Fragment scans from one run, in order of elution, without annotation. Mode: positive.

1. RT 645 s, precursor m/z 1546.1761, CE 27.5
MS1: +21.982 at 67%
mz,intensity
184.0740,100
760.5853,3
786.6021,3

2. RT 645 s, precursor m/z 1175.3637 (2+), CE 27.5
mz,intensity
599.5027,100
782.5700,81
723.4953,64
625.5181,53
808.5862,38
749.5120,37
783.5722,34
577.5206,27
600.5068,26
724.4977,24
626.5228,15
809.5866,15
603.5371,13
750.5172,11
578.5261,9
467.2556,8
198.0897,6
508.3224,5

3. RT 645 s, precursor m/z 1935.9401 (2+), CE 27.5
mz,intensity
782.5699,100
599.5031,56
723.4962,52
783.5722,32
808.5881,23
749.5145,16
577.5179,15
724.5031,15
625.5189,14
600.5046,13
809.5914,8
1568.1582,7
1542.1410,6
784.5740,6
3476.8760,5
3695.6230,5
750.5060,5
578.5272,4

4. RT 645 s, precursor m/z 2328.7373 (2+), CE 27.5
mz,intensity
782.5698,100
599.5019,47
723.4950,43
808.5898,30
783.5737,26
749.5137,21
724.5021,20
600.5074,15
625.5233,14
577.5212,14
3920.5862,9
1568.1442,8
649.5234,8
4009.4194,7
773.5232,7
1972.5001,7
2853.9404,7
833.5876,6

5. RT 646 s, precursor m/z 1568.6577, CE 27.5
mz,intensity
146.9823,100
599.5029,84
625.5186,71
782.5696,48
723.4953,47
808.5837,39
749.5122,34
577.5198,32
603.5380,21
184.0737,17
600.5062,16
783.5723,11
198.0892,11
649.5189,9
724.5068,9
467.2549,7
578.5227,6
626.5259,5

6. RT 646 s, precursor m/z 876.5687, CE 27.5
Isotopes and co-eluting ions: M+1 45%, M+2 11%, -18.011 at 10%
mz,intensity
146.9822,100
625.5192,77
749.5128,39
86.0967,33
91.9535,33
808.5873,27
603.5408,22
91.9473,7
508.2690,7
467.2544,5
508.3471,5
213.7876,4
163.1298,4
66.9731,3

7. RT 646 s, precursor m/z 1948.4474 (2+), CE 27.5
mz,intensity
782.5699,100
599.5032,56
723.4960,53
783.5735,42
724.5023,22
600.5077,22
649.5155,20
808.5855,18
577.5192,16
832.5867,15
833.5877,13
650.5240,12
625.5217,12
773.5116,12
749.5126,9
782.4243,6
774.5083,5
784.5785,5

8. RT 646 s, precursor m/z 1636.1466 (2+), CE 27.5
mz,intensity
782.5705,100
599.5012,66
723.4951,64
808.5832,58
749.5187,41
625.5208,35
649.5197,32
832.5831,25
600.5084,23
783.5764,21
577.5251,20
724.5002,19
773.5135,16
650.5228,13
1395.0942,13
826.6239,11
854.0405,11
1537.4475,11

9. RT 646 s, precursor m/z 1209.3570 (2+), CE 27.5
mz,intensity
782.5683,100
723.4995,73
599.5007,72
808.5891,50
625.5239,33
749.5131,29
783.5726,27
577.5223,26
600.5090,19
809.5916,19
1760.3519,17
1785.8501,15
724.5027,14
1592.8027,14
603.5427,12
1497.5439,12
1857.6423,12
1896.4268,11

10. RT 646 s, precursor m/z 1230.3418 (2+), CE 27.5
mz,intensity
782.5657,100
723.4988,92
599.5010,73
783.5738,37
724.4971,26
577.5219,18
309.4042,18
1600.1509,18
600.5081,17
650.5228,17
617.5152,15
1620.3212,15
619.3340,12
443.1269,12
380.8235,11
498.4949,11
367.3604,10
181.6709,9

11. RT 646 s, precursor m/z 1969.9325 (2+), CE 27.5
mz,intensity
782.5684,100
723.4974,37
599.5040,36
783.5765,26
625.5206,15
600.5081,14
749.5142,12
808.5821,12
577.5256,12
2287.8760,10
724.4991,10
809.5806,10
701.6026,8
736.3874,8
650.5276,8
578.5168,8
794.4122,7
378.5298,7

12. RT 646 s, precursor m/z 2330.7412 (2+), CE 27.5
mz,intensity
782.5731,100
783.5709,97
723.4969,57
600.5021,47
599.5046,42
724.5045,39
808.5805,35
784.5712,28
760.5905,27
763.6673,25
950.2001,22
560.5352,21

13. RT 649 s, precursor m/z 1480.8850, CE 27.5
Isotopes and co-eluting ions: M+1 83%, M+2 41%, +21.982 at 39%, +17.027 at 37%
mz,intensity
204.0867,100
264.2693,52
186.0770,49
262.2534,32
888.4654,28
324.1626,25
751.6212,24
173.8943,24
743.0268,22
505.0518,21
159.1243,21
531.1636,21

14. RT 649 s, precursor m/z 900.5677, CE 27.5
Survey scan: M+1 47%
mz,intensity
649.5189,100
146.9823,50
773.5117,33
86.0967,30
832.5866,15
627.5306,8
341.3055,6
91.9521,6
489.2380,3
422.2671,2
814.1547,2
371.7966,2

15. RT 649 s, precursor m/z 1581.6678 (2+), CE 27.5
mz,intensity
649.5191,100
782.5737,97
723.5023,81
832.5847,79
599.5045,73
773.5170,52
810.6024,45
833.5945,41
783.5748,41
724.5030,37
577.5221,29
809.5923,27
2429.6697,24
1036.2729,22
650.5247,21
749.5067,20
394.9796,18
618.7172,18

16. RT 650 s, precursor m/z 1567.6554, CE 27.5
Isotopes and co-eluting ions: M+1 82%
mz,intensity
184.0743,100
146.9823,71
723.5028,53
782.5739,43
649.5184,41
599.5066,41
600.5093,24
749.5062,23
650.5303,19
1507.0176,18
1043.1078,17
1121.1122,15
448.8941,15
671.6523,15
873.6729,15
773.5118,14
577.5266,14
528.8579,13

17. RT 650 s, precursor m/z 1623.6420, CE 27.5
mz,intensity
184.0739,100
185.0775,16
186.0784,6
125.0001,3
198.0895,2

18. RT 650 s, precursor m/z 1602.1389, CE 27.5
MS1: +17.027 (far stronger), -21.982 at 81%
mz,intensity
184.0739,100
146.9818,11
842.9027,6
650.5192,6
124.9996,6
354.3099,5
405.6790,5
344.8776,4
189.5555,4
234.9040,4
152.1922,3

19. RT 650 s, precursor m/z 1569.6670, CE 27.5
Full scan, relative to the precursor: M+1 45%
mz,intensity
184.0739,100
146.9822,4
198.0896,3
760.5956,3
810.6116,2
625.5250,2
599.5034,2

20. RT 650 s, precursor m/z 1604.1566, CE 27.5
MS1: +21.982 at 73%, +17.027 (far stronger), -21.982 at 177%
mz,intensity
184.0740,100
1551.0306,8
649.5242,8
880.5698,6
1214.8427,5
185.0764,5
439.4127,5
146.9808,5
960.7961,5
385.9296,4
125.0002,3
130.4378,3

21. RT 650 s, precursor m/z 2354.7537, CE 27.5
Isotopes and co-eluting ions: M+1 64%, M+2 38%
mz,intensity
1971.7184,100
649.5195,97
783.5770,93
782.5756,77
780.0986,70
373.0334,65
562.5124,64
184.0735,62
293.4830,60
198.0883,44

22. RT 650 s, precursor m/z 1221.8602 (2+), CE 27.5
mz,intensity
782.5654,100
1458.1235,81
1874.9314,77
832.5865,69
1837.8822,64
1057.7975,58
618.2625,56
444.9645,48
289.7192,44
251.3553,42
254.2832,42

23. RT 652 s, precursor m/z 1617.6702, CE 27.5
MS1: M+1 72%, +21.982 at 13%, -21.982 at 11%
mz,intensity
649.5188,100
146.9822,35
773.5125,34
832.5864,30
650.5220,21
599.5026,19
723.4943,12
782.5748,12
627.5402,8
577.5220,7
774.5237,7
341.3065,6
833.5900,6
625.5210,6
198.0892,6
184.0734,4
489.2446,4
909.3628,3

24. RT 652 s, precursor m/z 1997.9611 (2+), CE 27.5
mz,intensity
832.5849,100
649.5179,96
773.5118,79
782.5728,57
599.5026,42
723.4961,40
833.5880,33
650.5210,31
783.5762,22
774.5174,16
577.5245,13
600.5098,11
3266.4741,8
1591.5609,8
1033.7465,7
1357.6089,7
724.5004,7
1024.9742,7

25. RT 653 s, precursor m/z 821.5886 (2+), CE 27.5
mz,intensity
184.0739,100
185.0775,13
124.9997,3

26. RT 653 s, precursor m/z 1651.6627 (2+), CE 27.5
mz,intensity
649.5191,100
832.5845,87
773.5128,47
650.5220,31
782.5681,24
833.5905,23
774.5192,15
599.5014,15
723.4970,11
2238.1499,10
1971.7722,10
641.4807,10
1777.4506,10
545.7848,8
831.8930,8
411.8714,8
746.1136,7
399.2677,7

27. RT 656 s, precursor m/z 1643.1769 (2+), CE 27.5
mz,intensity
649.5189,100
832.5853,60
773.5115,54
650.5220,46
833.5887,38
774.5148,30
627.5372,7
628.5413,3
341.3062,3
489.2391,3
651.5249,3

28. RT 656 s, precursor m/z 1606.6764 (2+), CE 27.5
mz,intensity
649.5186,100
832.5848,76
773.5129,56
650.5229,35
833.5815,32
782.5727,27
599.5067,25
810.6085,24
723.5006,19
774.5184,17
808.5826,16
627.5413,12
3023.0439,11
811.6124,10
809.5972,9
1794.9167,9
625.5215,8
750.5142,8

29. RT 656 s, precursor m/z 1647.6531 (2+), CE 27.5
mz,intensity
649.5203,100
650.5236,89
832.5845,72
836.6203,64
810.6035,60
1242.3551,55
773.5137,54
833.5927,52
1647.6667,50
651.5286,49
837.6262,48
526.3336,45
811.6037,43
652.5286,34
834.5830,32
627.5361,27
774.5112,27
1378.6255,25

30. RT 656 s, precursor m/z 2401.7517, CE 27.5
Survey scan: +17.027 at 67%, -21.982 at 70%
mz,intensity
649.5179,100
832.5843,54
184.0733,32
773.5134,29
650.5230,28
2114.2661,24
1258.7701,20
217.4558,15
241.5786,14
184.2215,12
170.3242,11

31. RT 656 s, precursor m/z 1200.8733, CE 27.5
mz,intensity
146.9817,100
91.9544,69
91.9479,46
649.5194,39
650.5215,28
86.0967,27
599.5045,26
625.5170,22
274.7877,20
109.1003,18

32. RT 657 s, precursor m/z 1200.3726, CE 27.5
mz,intensity
91.9515,100
146.9823,70
649.5171,58
86.0966,51
625.5179,40
449.9333,30
666.8531,29
749.5107,28
696.4278,28
1010.2936,28
488.0388,27
1189.4097,27
775.4440,26
492.9860,25
967.5268,25
194.0395,22
90.8765,22

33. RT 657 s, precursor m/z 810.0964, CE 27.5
mz,intensity
184.0740,100
86.0966,4

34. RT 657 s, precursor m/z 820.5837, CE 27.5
mz,intensity
184.0740,100
86.0967,5

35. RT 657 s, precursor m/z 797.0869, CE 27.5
mz,intensity
184.0739,100
185.0777,10
91.9513,5
86.0967,4
186.0794,2

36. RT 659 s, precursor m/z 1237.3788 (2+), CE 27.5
mz,intensity
649.5189,100
773.5117,47
832.5858,45
650.5222,23
774.5154,13
833.5885,12
627.5358,8
341.3067,4
489.2407,3
198.0897,2

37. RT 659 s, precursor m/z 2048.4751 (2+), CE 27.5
mz,intensity
649.5190,100
832.5854,82
773.5113,59
650.5213,35
833.5874,34
774.5142,24
627.5411,6
651.5248,6
1643.1670,5
834.5888,5
775.5170,4
341.3069,3
824.6271,3
1642.1752,2
489.2411,2

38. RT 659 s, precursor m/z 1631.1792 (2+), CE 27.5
mz,intensity
649.5190,100
832.5844,77
773.5114,55
650.5225,35
833.5891,29
774.5219,19
808.5808,18
625.5196,16
749.5190,13
627.5416,10
626.5247,8
809.5942,7
526.3336,6
651.5261,6
810.5994,6
750.5177,5
341.3060,5
912.9547,4

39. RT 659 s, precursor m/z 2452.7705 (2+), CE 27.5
mz,intensity
832.5852,100
649.5195,89
773.5126,63
833.5922,20
774.5160,12
650.5264,12
1642.1974,8
627.5380,7
1685.7598,5
824.6214,5
3874.3914,5
341.3087,3

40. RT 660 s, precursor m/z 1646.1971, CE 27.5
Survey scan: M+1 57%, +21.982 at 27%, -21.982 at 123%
mz,intensity
184.0739,100
650.5220,27
649.5195,21
651.5258,20
146.9823,15
775.5267,9
652.5297,8
774.5158,7
833.5922,6
835.5936,5
832.5986,5
773.5176,5
834.5947,4
198.0896,4
836.6121,4
627.5355,3
653.5385,3
942.1298,3

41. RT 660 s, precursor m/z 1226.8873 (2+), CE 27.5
mz,intensity
649.5187,100
184.0738,80
650.5227,61
773.5151,42
832.5861,39
833.5881,30
774.5138,26
625.5204,17
750.5201,15
749.5129,14
626.5227,13
651.5261,13
808.5887,13
627.5355,13
809.5878,12
810.5987,12
775.5236,7
972.0566,6

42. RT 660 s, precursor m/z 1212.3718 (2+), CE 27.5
mz,intensity
649.5184,100
773.5118,49
832.5850,45
782.5717,28
599.5009,28
650.5222,22
723.4969,20
774.5148,17
833.5858,15
577.5243,10
783.5726,7
627.5427,6
724.4956,6
198.0896,5
600.5034,4
341.3076,4
508.2384,4
832.7340,4

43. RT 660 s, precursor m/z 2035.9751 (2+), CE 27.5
mz,intensity
832.5872,100
649.5187,90
773.5102,65
650.5264,31
833.5880,26
774.5198,16
808.5840,13
625.5251,13
749.5074,11
834.5922,10
832.4462,9
627.5365,8
2456.1948,8
3950.7341,8
640.0787,6
769.5953,6
651.5291,6
1549.0077,6

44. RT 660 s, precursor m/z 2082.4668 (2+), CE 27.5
mz,intensity
832.5847,100
649.5187,93
773.5115,68
833.5898,45
650.5244,33
774.5140,24
1643.1888,7
834.5922,7
649.6237,6
627.5352,6
651.5268,5
1220.9408,5
1202.6364,4
1543.7500,4
361.5409,3
299.5923,3

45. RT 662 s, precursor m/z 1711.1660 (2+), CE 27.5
mz,intensity
649.5190,100
832.5845,92
773.5123,63
833.5883,49
650.5203,42
774.5173,31
832.7341,6
773.6442,5
510.1642,5
2565.6638,4
3419.6016,4
628.5402,4
775.5237,4
627.5372,4
489.2425,3
723.1338,3
270.7041,3
246.8906,2

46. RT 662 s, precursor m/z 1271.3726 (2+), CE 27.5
mz,intensity
649.5180,100
832.5858,61
773.5129,48
650.5228,24
833.5858,22
774.5159,13
627.5386,6
341.3074,5
1601.4984,4
628.5475,3
1049.6150,3
1034.8781,3
198.0901,3
305.2949,2

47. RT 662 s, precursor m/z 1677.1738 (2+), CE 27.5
mz,intensity
649.5191,100
832.5863,85
773.5096,63
650.5223,36
833.5897,31
774.5154,31
651.5240,7
1856.7357,7
627.5391,6
489.2374,5
612.4590,5

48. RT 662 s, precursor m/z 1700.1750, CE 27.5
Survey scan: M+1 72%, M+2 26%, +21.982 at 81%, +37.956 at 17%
mz,intensity
184.0739,100
649.5129,12
773.5204,7
832.5951,5
125.0002,5
146.9820,5
185.0782,4
650.5245,3
651.5375,3
833.5908,3
951.9025,3
1500.1718,3
649.4279,3
547.6517,2
707.5084,2

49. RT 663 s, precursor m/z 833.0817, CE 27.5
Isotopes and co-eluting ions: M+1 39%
mz,intensity
649.5192,100
146.9823,96
86.0968,38
91.9535,15
773.5064,14
650.5189,13
627.5360,13
341.3053,11
489.2377,4
91.9473,4
71.0858,3
508.0052,3
477.6909,3
119.0863,3
440.0384,2
67.0548,2
81.0701,2
773.8085,2

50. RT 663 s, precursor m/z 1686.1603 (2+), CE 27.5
mz,intensity
649.5181,100
832.5859,74
773.5116,58
808.5884,40
833.5942,31
650.5232,26
774.5123,14
749.5147,13
438.4681,10
435.4743,10
489.2438,10
318.5972,8
244.6099,8
293.6900,8
260.6944,7

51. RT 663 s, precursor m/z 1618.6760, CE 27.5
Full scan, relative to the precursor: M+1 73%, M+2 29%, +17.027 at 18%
mz,intensity
649.5186,100
146.9823,49
625.5186,43
773.5101,31
832.5873,27
749.5128,25
808.5862,25
650.5217,17
603.5381,13
198.0892,8
341.3070,7
627.5408,6
184.0739,6
599.5074,6
833.5950,6
774.5165,5
782.5696,4
723.5069,4

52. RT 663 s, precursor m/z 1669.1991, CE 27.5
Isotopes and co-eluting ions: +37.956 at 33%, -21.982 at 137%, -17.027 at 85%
mz,intensity
649.5201,100
146.9821,66
773.5155,50
650.5305,41
675.5306,35
832.5900,28
774.5146,25
1204.4323,24
799.5350,21
944.8397,18
599.5049,18
566.7036,18
471.8963,15
190.1989,14
184.0732,14
345.6997,13
210.8548,13
229.6022,13

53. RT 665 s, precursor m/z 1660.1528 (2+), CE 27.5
mz,intensity
649.5186,100
625.5208,87
832.5880,84
774.5097,78
808.5804,76
809.5915,67
1910.5941,55
749.5122,52
773.5078,51
1012.0001,49
626.5286,45
1343.0570,40
486.1246,36
419.0920,32
362.3157,30
237.5296,27

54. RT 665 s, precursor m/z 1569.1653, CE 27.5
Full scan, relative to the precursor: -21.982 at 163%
mz,intensity
146.9823,100
184.0741,94
625.5205,71
626.5239,49
749.5090,43
599.5032,41
750.5150,36
723.5034,36
782.5676,34
809.5889,31
600.5092,29
808.5833,26
783.5681,23
724.5024,16
907.9384,15
623.8193,13
622.9107,13
578.5262,13

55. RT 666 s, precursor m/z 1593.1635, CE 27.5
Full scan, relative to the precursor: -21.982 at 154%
mz,intensity
146.9821,100
625.5179,92
649.5181,69
808.5887,62
749.5110,53
184.0736,51
782.5685,26
599.4995,25
1135.0902,19
778.4218,18
548.3823,16
227.4910,15
198.0887,15
206.6631,14
239.8247,13
183.7029,12
248.2458,11
158.9621,10

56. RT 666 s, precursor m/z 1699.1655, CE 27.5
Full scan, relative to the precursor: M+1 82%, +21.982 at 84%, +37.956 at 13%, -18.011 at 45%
mz,intensity
184.0739,100
146.9823,44
626.5273,32
625.5155,30
649.5262,19
749.5153,15
750.5117,14
808.5845,14
809.5872,14
603.5385,10
604.5399,9
584.2695,8
303.0362,8
884.2966,8

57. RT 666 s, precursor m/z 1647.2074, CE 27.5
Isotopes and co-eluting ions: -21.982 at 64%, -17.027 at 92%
mz,intensity
184.0739,100
625.5187,24
808.5883,18
146.9818,17
749.5164,14
626.5212,13
649.5208,9
1466.9026,8
185.0775,8
750.5164,8
568.0880,7
124.9998,7
361.3708,6
274.4865,5
180.2520,5
186.3970,5
139.0674,4

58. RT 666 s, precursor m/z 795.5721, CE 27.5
mz,intensity
184.0740,100
185.0778,11
91.9545,5
86.0968,5
91.9479,4

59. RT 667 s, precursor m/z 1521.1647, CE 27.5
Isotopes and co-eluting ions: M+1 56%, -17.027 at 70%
mz,intensity
184.0739,100
628.6565,16
1150.1375,16
283.1711,15
207.5834,14
108.3982,13
155.2030,12

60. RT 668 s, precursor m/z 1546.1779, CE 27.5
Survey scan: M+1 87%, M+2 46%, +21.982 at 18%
mz,intensity
184.0740,100
786.6050,3
124.9998,2

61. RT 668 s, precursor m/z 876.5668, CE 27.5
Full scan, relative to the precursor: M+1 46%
mz,intensity
146.9822,100
625.5192,92
749.5103,40
86.0968,33
603.5377,29
808.5851,28
91.9519,23
465.2358,7
738.4431,3
625.4214,3
412.3087,3
154.8369,3
640.3201,3
127.8684,2

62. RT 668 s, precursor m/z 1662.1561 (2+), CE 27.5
mz,intensity
808.5853,100
625.5189,71
749.5106,63
603.5382,12
1594.1824,8
1342.0734,7
1035.7010,5
312.5262,4
327.1822,4
291.7701,4
281.7440,4

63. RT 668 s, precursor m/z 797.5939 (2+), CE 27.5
mz,intensity
184.0740,100
185.0777,11
502.3329,4
508.4084,3
940.9354,3

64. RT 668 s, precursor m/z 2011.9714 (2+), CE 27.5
mz,intensity
808.5859,100
625.5181,78
749.5157,57
832.5845,53
649.5212,44
773.5059,36
809.5779,32
603.5316,20
626.5261,20
750.5219,20
833.5934,15
760.0858,10
363.1348,9
627.5303,9
774.5139,9
747.4440,8
559.7064,8
690.8654,7

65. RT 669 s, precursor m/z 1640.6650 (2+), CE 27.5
mz,intensity
808.5863,100
749.5120,67
625.5180,60
809.5919,31
649.5182,28
832.5889,23
750.5160,23
626.5167,18
773.5165,17
603.5402,16
1890.8749,11
1242.3687,11
1789.0973,11
1688.1388,10
283.8900,9
277.9242,8
386.8243,8

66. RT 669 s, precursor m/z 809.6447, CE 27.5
mz,intensity
146.9823,100
184.0740,50
626.5223,45
86.0967,32
604.5402,17
750.5159,10
625.5183,6
147.9856,5
87.1000,3
95.0858,3
81.0702,3
71.0858,2
603.5377,2
466.2428,2
465.2394,2

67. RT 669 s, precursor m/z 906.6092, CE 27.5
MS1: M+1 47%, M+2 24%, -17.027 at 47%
mz,intensity
91.9531,100
880.7199,33
128.0972,26
81.0652,21

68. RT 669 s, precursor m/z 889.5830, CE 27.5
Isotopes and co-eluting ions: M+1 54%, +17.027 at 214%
mz,intensity
91.9514,100
866.7842,16
184.0746,14
341.3059,13
546.4249,12
733.5203,12
99.9721,12
290.3381,11
76.9179,10

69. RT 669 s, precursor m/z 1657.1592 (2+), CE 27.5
mz,intensity
808.5841,100
749.5170,84
625.5180,82
2076.8870,32
1020.2029,30
468.4977,29
619.8834,27
809.5939,26
566.7372,25
286.4721,22
251.3311,20
235.7088,18

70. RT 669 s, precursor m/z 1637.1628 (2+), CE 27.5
mz,intensity
808.5847,100
625.5215,84
749.5123,64
809.5899,38
626.5253,27
2846.9836,19
812.0952,18
2544.0146,18
750.5197,18
1931.3844,17
1195.0038,17
955.1032,16
1563.3353,15
498.8312,14
600.2374,13
441.6157,13
487.7729,13
384.0781,12

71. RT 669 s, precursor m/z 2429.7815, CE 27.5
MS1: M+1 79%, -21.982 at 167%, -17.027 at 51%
mz,intensity
625.5214,100
808.5871,74
809.5881,73
626.5252,44
749.5105,44
750.5223,37
1819.3606,30
198.0898,29
2428.2668,26
810.5981,25
627.5309,23
1494.2551,22
878.5069,22
741.3638,19
314.2045,16
225.5925,14
250.8746,14
261.9199,14

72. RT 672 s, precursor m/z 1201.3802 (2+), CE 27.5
mz,intensity
625.5187,100
808.5853,71
749.5117,58
626.5220,26
809.5885,26
603.5362,23
750.5151,20
604.5405,7
465.2392,4
198.0896,4

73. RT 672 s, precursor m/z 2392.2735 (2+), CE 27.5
mz,intensity
808.5851,100
625.5187,61
749.5123,52
809.5886,41
626.5224,21
750.5147,20
832.5881,15
603.5369,13
649.5203,12
773.5151,10
833.5948,7
810.5928,7
1594.1549,6
650.5233,5
1595.1754,5
834.5996,5
604.5435,5
800.6198,4

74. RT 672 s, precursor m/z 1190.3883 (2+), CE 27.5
mz,intensity
184.0740,100
625.5201,32
808.5843,27
749.5103,22
786.5994,13
603.5359,11
626.5256,8
750.5138,7
502.3302,7
809.5892,6
508.2068,5
508.1393,3
1417.4443,3
412.7704,3
588.2308,3
185.0776,3
685.3040,3
348.8567,2

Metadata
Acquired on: Thermo Q Exactive Orbitrap
Study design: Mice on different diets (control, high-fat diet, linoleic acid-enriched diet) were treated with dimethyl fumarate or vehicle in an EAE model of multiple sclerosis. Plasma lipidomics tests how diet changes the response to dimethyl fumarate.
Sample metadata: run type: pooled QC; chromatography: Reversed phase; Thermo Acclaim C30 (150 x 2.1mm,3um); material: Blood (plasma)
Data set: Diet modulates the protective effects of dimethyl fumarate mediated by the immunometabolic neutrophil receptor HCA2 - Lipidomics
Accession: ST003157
